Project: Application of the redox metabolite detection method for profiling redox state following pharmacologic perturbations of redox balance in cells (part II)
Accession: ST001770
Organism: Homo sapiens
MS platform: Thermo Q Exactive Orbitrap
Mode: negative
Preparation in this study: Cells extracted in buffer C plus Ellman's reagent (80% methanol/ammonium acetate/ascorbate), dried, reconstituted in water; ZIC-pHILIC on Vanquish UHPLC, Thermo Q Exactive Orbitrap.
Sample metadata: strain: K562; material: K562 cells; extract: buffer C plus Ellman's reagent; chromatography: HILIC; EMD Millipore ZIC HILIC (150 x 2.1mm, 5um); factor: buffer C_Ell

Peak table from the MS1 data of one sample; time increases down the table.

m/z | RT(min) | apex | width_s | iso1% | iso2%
417.951 | 5.25 | 1.9e5 | 67 | - | -
495.893 | 5.25 | 1.8e5 | 19 | - | -
459.328 | 5.25 | 1.5e5 | 15 | - | -
301.012 | 5.25 | 1.1e5 | 4 | - | -
290.013 | 5.27 | 2.5e5 | 19 | - | -
157.124 | 5.29 | 7.6e5 | 214 | - | -
325.185 | 5.29 | 6.3e5 | 70 | - | -
293.176 | 5.29 | 4.3e5 | 58 | - | -
231.012 | 5.29 | 4.3e5 | 9 | - | -
781.956 | 5.29 | 3.5e5 | 19 | - | -
275.028 | 5.29 | 2.8e5 | 4 | - | -
261.010 | 5.29 | 1.7e5 | 11 | - | -
241.218 | 5.29 | 1.6e5 | 18 | - | -
588.991 | 5.29 | 1.2e5 | 13 | - | -
244.008 | 5.29 | 8.3e4 | 9 | - | -
143.108 | 5.32 | 9.4e5 | 84 | - | -
586.994 | 5.32 | 8.1e5 | 36 | - | -
130.082 | 5.32 | 6.4e5 | 9 | - | -
111.009 | 5.32 | 2.9e5 | 32 | - | -
80.780 | 5.32 | 2.9e5 | 23 | - | -
362.975 | 5.32 | 2.8e5 | 19 | - | -
299.035 | 5.32 | 2.0e5 | 17 | - | -
395.023 | 5.32 | 1.4e5 | 4 | - | -
168.013 | 5.32 | 1.4e5 | 13 | - | -
312.172 | 5.32 | 1.4e5 | 9 | - | -
228.979 | 5.32 | 1.3e5 | 6 | - | -
278.983 | 5.32 | 1.3e5 | 13 | - | -
226.018 | 5.32 | 8.6e4 | 6 | - | -
258.092 | 5.34 | 7.3e4 | 6 | - | -
780.953 | 5.36 | 8.0e5 | 26 | - | -
555.022 | 5.36 | 6.2e5 | 24 | - | -
131.084 | 5.36 | 4.1e5 | 15 | - | -
462.919 | 5.36 | 4.1e5 | 23 | - | -
160.062 | 5.36 | 4.0e5 | 28 | - | -
199.171 | 5.36 | 3.6e5 | 199 | - | -
153.992 | 5.36 | 3.6e5 | 15 | - | -
275.029 | 5.36 | 3.4e5 | 4 | - | -
101.061 | 5.36 | 2.6e5 | 203 | - | -
228.025 | 5.36 | 2.4e5 | 6 | - | -
378.971 | 5.36 | 1.6e5 | 6 | - | -
264.161 | 5.36 | 1.5e5 | 6 | - | -
427.941 | 5.36 | 1.4e5 | 17 | - | -
311.995 | 5.36 | 1.3e5 | 6 | - | -
238.128 | 5.36 | 1.1e5 | 6 | - | -
80.891 | 5.36 | 1.1e5 | 9 | - | -
472.943 | 5.36 | 9.2e4 | 9 | - | -
284.268 | 5.36 | 7.9e4 | 4 | - | -
130.083 | 5.39 | 6.8e5 | 13 | - | -
625.952 | 5.39 | 3.7e5 | 27 | - | -
129.092 | 5.39 | 3.2e5 | 199 | - | -
593.978 | 5.39 | 2.8e5 | 27 | - | -
425.989 | 5.39 | 2.3e5 | 20 | 35 | -
239.060 | 5.39 | 1.4e5 | 5 | - | -
432.921 | 5.39 | 1.2e5 | 9 | - | -
297.883 | 5.39 | 1.0e5 | 11 | - | -
336.328 | 5.39 | 9.8e4 | 9 | - | -
574.082 | 5.39 | 9.1e4 | 9 | - | -
232.007 | 5.39 | 9.0e4 | 6 | - | -
556.025 | 5.41 | 2.0e5 | 12 | - | -
675.174 | 5.41 | 6.2e4 | 13 | - | -
553.004 | 5.43 | 1.0e6 | 30 | - | -
384.976 | 5.43 | 9.0e5 | 36 | - | -
147.030 | 5.43 | 5.9e5 | 17 | - | -
802.934 | 5.43 | 3.8e5 | 17 | - | -
748.982 | 5.43 | 3.1e5 | 19 | - | -
112.052 | 5.43 | 1.6e5 | 11 | - | -
343.968 | 5.43 | 1.6e5 | 9 | - | -
463.921 | 5.43 | 1.5e5 | 15 | - | -
782.953 | 5.43 | 1.5e5 | 11 | - | -
297.244 | 5.43 | 7.1e4 | 6 | - | -
100.986 | 5.47 | 3.3e5 | 67 | - | -
89.019 | 5.47 | 3.2e5 | 24 | - | -
89.034 | 5.47 | 3.0e5 | 9 | - | -
225.034 | 5.47 | 1.6e5 | 16 | - | -
337.013 | 5.47 | 1.4e5 | 6 | - | -
306.967 | 5.47 | 1.2e5 | 4 | - | -
288.918 | 5.47 | 1.1e5 | 11 | - | -
322.686 | 5.47 | 8.4e4 | 11 | - | -
340.204 | 5.47 | 7.6e4 | 6 | - | -
89.015 | 5.50 | 3.5e5 | 17 | - | -
118.005 | 5.50 | 2.2e5 | 73 | - | -
233.155 | 5.50 | 1.9e5 | 197 | - | -
256.237 | 5.50 | 1.7e5 | 46 | - | -
154.087 | 5.50 | 1.3e5 | 9 | - | -
168.082 | 5.50 | 1.3e5 | 15 | - | -
257.089 | 5.50 | 1.2e5 | 11 | - | -
363.023 | 5.50 | 9.5e4 | 6 | - | -
226.018 | 5.50 | 9.0e4 | 17 | - | -
277.943 | 5.50 | 8.9e4 | 4 | - | -
269.249 | 5.50 | 8.6e4 | 9 | - | -
289.030 | 5.50 | 7.6e4 | 6 | - | -
228.205 | 5.50 | 7.2e4 | 4 | - | -
261.150 | 5.50 | 6.6e4 | 6 | - | -
256.029 | 5.50 | 6.2e4 | 11 | - | -
312.172 | 5.52 | 1.1e5 | 31 | - | -
289.038 | 5.54 | 4.7e5 | 30 | 12 | -
282.252 | 5.54 | 2.0e5 | 50 | - | -
221.013 | 5.54 | 2.0e5 | 18 | - | -
326.188 | 5.54 | 1.5e5 | 19 | - | -
213.982 | 5.54 | 1.5e5 | 52 | - | -
588.092 | 5.54 | 1.4e5 | 13 | - | -
394.924 | 5.54 | 1.3e5 | 15 | - | -
395.015 | 5.54 | 1.0e5 | 4 | - | -
242.176 | 5.54 | 9.2e4 | 6 | - | -
261.974 | 5.54 | 8.2e4 | 6 | - | -
275.033 | 5.54 | 7.5e4 | 6 | - | -
551.042 | 5.54 | 7.5e4 | 13 | - | -
321.000 | 5.54 | 6.4e4 | 6 | - | -
89.047 | 5.57 | 5.3e5 | 15 | - | -
71.014 | 5.57 | 4.8e5 | 71 | - | -
89.002 | 5.57 | 4.3e5 | 19 | - | -
89.035 | 5.57 | 4.3e5 | 11 | - | -
245.030 | 5.57 | 3.1e5 | 14 | - | -
598.082 | 5.57 | 2.5e5 | 16 | - | -
554.009 | 5.57 | 2.5e5 | 28 | - | -
80.965 | 5.57 | 2.2e5 | 30 | - | -
76.970 | 5.57 | 2.2e5 | 30 | - | -
336.021 | 5.57 | 1.8e5 | 11 | - | -
89.007 | 5.57 | 1.4e5 | 13 | - | -
235.171 | 5.57 | 1.4e5 | 15 | - | -
93.035 | 5.57 | 1.4e5 | 11 | - | -
391.034 | 5.57 | 1.2e5 | 4 | - | -
394.916 | 5.57 | 9.3e4 | 4 | - | -
395.173 | 5.57 | 8.8e4 | 9 | - | -
292.192 | 5.57 | 7.2e4 | 28 | - | -
263.041 | 5.59 | 2.8e5 | 19 | - | -
188.046 | 5.61 | 5.6e5 | 26 | - | -
566.111 | 5.61 | 2.5e5 | 14 | - | -
351.012 | 5.61 | 2.3e5 | 46 | - | -
583.016 | 5.61 | 1.5e5 | 13 | - | -
103.999 | 5.61 | 1.3e5 | 45 | - | -
319.599 | 5.61 | 1.3e5 | 6 | - | -
428.933 | 5.61 | 1.1e5 | 25 | - | -
284.268 | 5.61 | 8.9e4 | 9 | - | -
620.066 | 5.61 | 8.5e4 | 13 | - | -
309.101 | 5.61 | 8.1e4 | 6 | - | -
229.083 | 5.61 | 6.3e4 | 9 | - | -
327.180 | 5.61 | 6.1e4 | 6 | - | -
228.205 | 5.61 | 5.9e4 | 6 | - | -
226.084 | 5.61 | 5.7e4 | 11 | - | -
220.147 | 5.61 | 5.4e4 | 9 | - | -
89.015 | 5.64 | 5.7e5 | 15 | - | -
89.034 | 5.64 | 3.6e5 | 11 | - | -
424.968 | 5.64 | 1.6e5 | 29 | - | -
342.599 | 5.64 | 1.5e5 | 8 | - | -
107.991 | 5.64 | 1.4e5 | 9 | - | -
288.041 | 5.64 | 1.3e5 | 17 | - | -
250.145 | 5.64 | 9.5e4 | 21 | - | -
394.878 | 5.64 | 8.9e4 | 11 | - | -
223.029 | 5.64 | 8.4e4 | 24 | - | -
265.148 | 5.64 | 8.3e4 | 31 | - | -
277.975 | 5.64 | 7.8e4 | 13 | - | -
492.941 | 5.64 | 7.0e4 | 13 | - | -
599.085 | 5.64 | 6.8e4 | 13 | - | -
297.244 | 5.64 | 6.5e4 | 6 | - | -
697.096 | 5.64 | 6.4e4 | 4 | - | -
277.996 | 5.64 | 6.2e4 | 6 | - | -
245.039 | 5.64 | 6.1e4 | 6 | - | -
371.067 | 5.64 | 6.0e4 | 6 | - | -
379.016 | 5.64 | 6.0e4 | 6 | - | -
217.036 | 5.68 | 2.5e5 | 34 | - | -
239.140 | 5.68 | 1.3e5 | 53 | - | -
177.092 | 5.68 | 1.2e5 | 9 | - | -
274.981 | 5.68 | 6.8e4 | 4 | - | -
288.053 | 5.68 | 5.6e4 | 9 | - | -
89.002 | 5.72 | 4.8e5 | 11 | - | -
171.139 | 5.72 | 4.5e5 | 210 | - | -
584.978 | 5.72 | 3.5e5 | 35 | - | -
130.082 | 5.72 | 3.3e5 | 6 | - | -
294.994 | 5.72 | 2.1e5 | 23 | - | -
116.929 | 5.72 | 1.6e5 | 41 | - | -
96.970 | 5.72 | 1.6e5 | 24 | - | -
122.968 | 5.72 | 1.3e5 | 34 | - | -
88.933 | 5.72 | 1.2e5 | 11 | - | -
628.038 | 5.72 | 9.4e4 | 16 | - | -
628.944 | 5.72 | 7.3e4 | 6 | - | -
173.105 | 5.72 | 7.1e4 | 9 | - | -
372.971 | 5.72 | 7.0e4 | 9 | - | -
237.125 | 5.75 | 9.1e5 | 53 | 16 | -
89.029 | 5.75 | 6.9e5 | 13 | - | -
130.093 | 5.75 | 4.0e5 | 13 | - | -
235.122 | 5.75 | 3.8e5 | 50 | - | -
456.940 | 5.75 | 3.7e5 | 26 | - | -
134.047 | 5.75 | 2.1e5 | 41 | - | -
418.943 | 5.75 | 1.6e5 | 16 | - | -
115.040 | 5.75 | 1.3e5 | 48 | - | -
522.912 | 5.75 | 1.1e5 | 13 | - | -
179.989 | 5.75 | 8.6e4 | 39 | - | -
249.150 | 5.75 | 8.0e4 | 9 | - | -
238.109 | 5.75 | 7.7e4 | 9 | - | -
229.083 | 5.75 | 7.7e4 | 17 | - | -
379.098 | 5.75 | 5.8e4 | 13 | - | -
247.063 | 5.79 | 3.5e5 | 8 | - | -
221.013 | 5.79 | 2.0e5 | 5 | - | -
458.903 | 5.79 | 1.7e5 | 34 | - | -
116.960 | 5.79 | 1.1e5 | 9 | - | -
585.981 | 5.79 | 9.6e4 | 32 | - | -
340.204 | 5.79 | 9.3e4 | 10 | - | -
157.087 | 5.79 | 8.9e4 | 19 | - | -
293.997 | 5.79 | 7.4e4 | 9 | - | -
246.067 | 5.79 | 6.8e4 | 11 | - | -
389.018 | 5.79 | 5.9e4 | 6 | - | -
261.062 | 5.79 | 5.8e4 | 11 | - | -
261.150 | 5.79 | 5.6e4 | 6 | - | -
288.930 | 5.79 | 5.5e4 | 6 | - | -
295.886 | 5.81 | 1.5e5 | 18 | - | -
349.059 | 5.81 | 1.2e5 | 14 | - | -
421.227 | 5.82 | 5.2e5 | 23 | 23 | -
130.092 | 5.82 | 4.3e5 | 15 | - | -
125.047 | 5.82 | 3.1e5 | 17 | - | -
131.084 | 5.82 | 2.6e5 | 17 | - | -
146.046 | 5.82 | 2.2e5 | 34 | - | -
297.153 | 5.82 | 1.5e5 | 50 | - | -
294.180 | 5.82 | 1.0e5 | 23 | - | -
115.021 | 5.82 | 9.6e4 | 15 | - | -
334.095 | 5.82 | 8.9e4 | 7 | - | -
120.999 | 5.82 | 7.5e4 | 9 | - | -
480.073 | 5.84 | 9.6e4 | 15 | - | -
178.072 | 5.86 | 2.3e5 | 13 | - | -
206.047 | 5.86 | 9.4e4 | 15 | - | -
105.046 | 5.86 | 8.0e4 | 32 | - | -
534.026 | 5.86 | 7.8e4 | 9 | - | -
168.082 | 5.86 | 7.6e4 | 11 | - | -
226.013 | 5.86 | 7.3e4 | 10 | - | -
426.968 | 5.86 | 6.6e4 | 13 | 48 | -
606.959 | 5.86 | 6.4e4 | 15 | - | -
289.102 | 5.86 | 6.3e4 | 9 | - | -
219.969 | 5.86 | 5.8e4 | 17 | - | -
309.102 | 5.88 | 5.6e4 | 19 | - | -
165.077 | 5.90 | 4.9e5 | 15 | - | -
99.009 | 5.90 | 4.2e5 | 13 | - | -
116.072 | 5.90 | 4.2e5 | 13 | - | -
144.030 | 5.90 | 1.3e5 | 41 | - | -
112.988 | 5.90 | 1.3e5 | 9 | - | -
105.019 | 5.90 | 1.0e5 | 41 | - | -
263.095 | 5.90 | 9.6e4 | 10 | - | -
166.023 | 5.90 | 9.3e4 | 37 | - | -
219.078 | 5.90 | 7.7e4 | 9 | - | -
395.008 | 5.90 | 6.0e4 | 18 | - | -
147.030 | 5.93 | 7.8e5 | 17 | - | -
365.091 | 5.93 | 1.3e5 | 13 | - | -
114.020 | 5.93 | 9.1e4 | 24 | - | -
144.111 | 5.93 | 8.6e4 | 32 | - | -
537.009 | 5.93 | 7.7e4 | 17 | - | -
235.134 | 5.93 | 7.1e4 | 5 | - | -
221.155 | 5.93 | 6.3e4 | 18 | - | -
364.094 | 5.93 | 6.2e4 | 6 | - | -
321.986 | 5.93 | 5.7e4 | 9 | - | -
264.161 | 5.95 | 1.1e5 | 171 | - | -
142.999 | 5.97 | 8.8e5 | 6 | - | -
130.051 | 5.97 | 9.6e4 | 28 | - | -
612.949 | 5.97 | 8.9e4 | 20 | - | -
167.058 | 5.97 | 5.8e4 | 15 | - | -
238.109 | 5.97 | 5.6e4 | 12 | - | -
112.988 | 6.00 | 5.3e5 | 9 | - | -
102.056 | 6.00 | 8.7e4 | 30 | - | -
415.010 | 6.00 | 7.5e4 | 18 | - | -
88.004 | 6.00 | 7.5e4 | 32 | - | -
89.047 | 6.00 | 6.8e4 | 11 | - | -
208.986 | 6.00 | 6.7e4 | 24 | - | -
167.994 | 6.00 | 6.4e4 | 24 | - | -
226.997 | 6.04 | 7.1e5 | 20 | - | -
228.994 | 6.04 | 2.7e5 | 20 | - | -
170.997 | 6.04 | 1.1e5 | 35 | - | -
112.012 | 6.04 | 7.8e4 | 24 | - | -
460.901 | 6.04 | 7.6e4 | 43 | - | -
172.025 | 6.04 | 7.6e4 | 22 | - | -
290.945 | 6.04 | 6.3e4 | 10 | - | -
337.042 | 6.04 | 6.0e4 | 20 | - | -
72.993 | 6.04 | 5.9e4 | 32 | - | -
85.030 | 6.08 | 7.8e5 | 17 | - | -
225.065 | 6.08 | 3.2e5 | 18 | 21 | -
340.071 | 6.08 | 2.0e5 | 13 | 13 | -
364.053 | 6.08 | 1.9e5 | 16 | 22 | -
163.025 | 6.08 | 1.8e5 | 37 | - | -
322.060 | 6.08 | 1.1e5 | 15 | - | -
131.024 | 6.08 | 7.5e4 | 24 | - | -
287.008 | 6.08 | 7.3e4 | 18 | - | -
173.105 | 6.08 | 6.0e4 | 26 | - | -
122.025 | 6.08 | 6.0e4 | 32 | - | -
429.153 | 6.09 | 1.9e5 | 22 | - | -
643.022 | 6.09 | 1.1e5 | 15 | 31 | -
608.976 | 6.11 | 2.3e5 | 18 | 24 | 15
399.082 | 6.11 | 1.5e5 | 13 | 16 | -
194.991 | 6.11 | 1.3e5 | 24 | - | -
567.973 | 6.11 | 1.2e5 | 24 | 19 | -
355.053 | 6.11 | 1.1e5 | 29 | 5 | -
234.034 | 6.11 | 9.3e4 | 23 | - | -
152.002 | 6.11 | 7.0e4 | 24 | - | -
377.100 | 6.11 | 6.9e4 | 11 | - | -
114.056 | 6.11 | 6.8e4 | 30 | - | -
856.890 | 6.11 | 6.7e4 | 17 | - | -
264.013 | 6.11 | 6.3e4 | 19 | - | -
188.036 | 6.11 | 6.1e4 | 15 | - | -
204.080 | 6.11 | 5.9e4 | 20 | - | -
270.986 | 6.11 | 5.5e4 | 14 | - | -
344.043 | 6.11 | 5.5e4 | 13 | - | -
369.008 | 6.13 | 9.9e4 | 13 | - | -
112.988 | 6.15 | 7.8e5 | 17 | - | -
214.120 | 6.15 | 5.1e5 | 19 | - | -
154.058 | 6.15 | 3.4e5 | 17 | - | -
354.108 | 6.15 | 2.1e5 | 16 | 21 | -
116.051 | 6.15 | 1.4e5 | 19 | - | -
321.047 | 6.15 | 1.0e5 | 26 | - | -
228.000 | 6.15 | 5.9e4 | 11 | - | -
213.117 | 6.15 | 5.8e4 | 11 | - | -
517.212 | 6.15 | 5.7e4 | 24 | - | -
135.045 | 6.15 | 5.6e4 | 28 | - | -
102.020 | 6.18 | 2.8e5 | 24 | - | -
324.034 | 6.18 | 2.8e5 | 18 | 15 | -
280.044 | 6.18 | 1.5e5 | 22 | - | -
250.033 | 6.18 | 1.2e5 | 17 | - | -
100.040 | 6.18 | 1.2e5 | 15 | - | -
115.004 | 6.18 | 9.4e4 | 41 | - | -
130.015 | 6.18 | 8.9e4 | 17 | - | -
127.004 | 6.18 | 7.5e4 | 28 | - | -
405.030 | 6.22 | 6.1e4 | 15 | - | -
342.097 | 6.26 | 4.1e5 | 12 | - | -
253.032 | 6.26 | 2.2e5 | 16 | - | -
183.987 | 6.26 | 1.6e5 | 15 | - | -
270.102 | 6.26 | 1.5e5 | 26 | - | -
352.214 | 6.26 | 1.1e5 | 25 | - | -
213.997 | 6.26 | 1.0e5 | 15 | - | -
475.059 | 6.26 | 8.6e4 | 13 | - | -
342.045 | 6.26 | 7.8e4 | 16 | - | -
685.205 | 6.29 | 4.4e5 | 16 | 41 | 11
146.966 | 6.29 | 3.1e5 | 11 | - | -
177.041 | 6.29 | 2.1e5 | 32 | - | -
272.026 | 6.29 | 1.1e5 | 15 | - | -
525.119 | 6.29 | 1.1e5 | 32 | 30 | -
234.995 | 6.29 | 5.9e4 | 9 | - | -
333.092 | 6.31 | 3.9e5 | 12 | 16 | -
342.599 | 6.33 | 1.6e5 | 12 | 24 | -
190.010 | 6.33 | 1.0e5 | 26 | - | -
411.128 | 6.33 | 8.6e4 | 10 | - | -
273.076 | 6.33 | 7.7e4 | 8 | - | -
501.925 | 6.33 | 6.6e4 | 14 | - | -
210.039 | 6.33 | 6.2e4 | 15 | - | -
113.025 | 6.33 | 5.5e4 | 9 | - | -
213.013 | 6.36 | 6.7e5 | 15 | - | -
364.039 | 6.36 | 1.6e5 | 6 | - | -
301.042 | 6.36 | 1.2e5 | 12 | - | -
409.110 | 6.36 | 1.1e5 | 5 | - | -
268.044 | 6.36 | 1.0e5 | 19 | - | -
323.062 | 6.36 | 7.1e4 | 15 | - | -
515.063 | 6.36 | 6.8e4 | 4 | - | -
247.994 | 6.36 | 6.5e4 | 3 | - | -
430.085 | 6.38 | 2.9e5 | 6 | 24 | -
442.969 | 6.40 | 4.3e5 | 8 | - | -
790.942 | 6.40 | 3.2e5 | 11 | - | -
537.998 | 6.40 | 3.2e5 | 7 | 13 | -
227.961 | 6.40 | 2.6e5 | 8 | - | -
339.124 | 6.40 | 2.5e5 | 11 | 30 | -
181.072 | 6.40 | 2.3e5 | 11 | - | -
408.091 | 6.40 | 2.0e5 | 5 | - | -
295.034 | 6.40 | 1.6e5 | 7 | - | -
804.931 | 6.40 | 1.6e5 | 11 | - | -
424.069 | 6.40 | 1.4e5 | 6 | - | -
364.948 | 6.40 | 1.2e5 | 4 | - | -
576.985 | 6.40 | 1.2e5 | 10 | - | -
283.086 | 6.40 | 1.1e5 | 3 | - | -
689.027 | 6.40 | 9.0e4 | 4 | - | -
277.145 | 6.40 | 6.9e4 | 9 | - | -
587.996 | 6.40 | 6.8e4 | 4 | - | -
249.150 | 6.40 | 6.7e4 | 13 | - | -
503.195 | 6.40 | 6.5e4 | 3 | - | -
373.018 | 6.42 | 7.9e5 | 6 | 13 | -
319.079 | 6.42 | 7.1e5 | 9 | 13 | -
555.004 | 6.42 | 5.9e5 | 6 | 26 | -
452.096 | 6.42 | 2.8e5 | 9 | 26 | -
342.984 | 6.42 | 2.8e5 | 9 | - | -
381.032 | 6.42 | 2.3e5 | 11 | - | -
569.001 | 6.42 | 1.0e5 | 6 | - | -
531.980 | 6.42 | 8.5e4 | 8 | - | -
189.004 | 6.44 | 1.0e6 | 13 | - | -
378.988 | 6.44 | 6.8e5 | 7 | 19 | -
782.950 | 6.44 | 6.4e5 | 11 | 32 | 23
181.992 | 6.44 | 6.1e5 | 11 | - | -
291.008 | 6.44 | 6.0e5 | 6 | - | -
774.959 | 6.44 | 5.1e5 | 11 | 42 | -
229.959 | 6.44 | 4.8e5 | 6 | - | -
557.020 | 6.44 | 4.3e5 | 7 | 11 | -
368.982 | 6.44 | 4.1e5 | 6 | - | -
595.976 | 6.44 | 3.9e5 | 7 | 24 | -
229.977 | 6.44 | 3.6e5 | 7 | - | -
91.249 | 6.44 | 2.7e5 | 9 | - | -
760.968 | 6.44 | 2.4e5 | 9 | - | -
176.057 | 6.44 | 2.4e5 | 9 | - | -
408.106 | 6.44 | 2.2e5 | 10 | - | -
351.960 | 6.44 | 1.9e5 | 7 | - | -
255.990 | 6.44 | 1.9e5 | 7 | - | -
248.021 | 6.44 | 1.7e5 | 9 | - | -
584.978 | 6.44 | 1.7e5 | 7 | 12 | -
229.002 | 6.44 | 1.7e5 | 4 | - | -
82.030 | 6.44 | 1.7e5 | 9 | - | -
576.080 | 6.44 | 1.5e5 | 10 | 56 | -
384.052 | 6.44 | 1.5e5 | 9 | - | -
402.947 | 6.44 | 1.3e5 | 9 | - | -
422.005 | 6.44 | 1.2e5 | 7 | - | -
417.007 | 6.44 | 1.2e5 | 6 | - | -
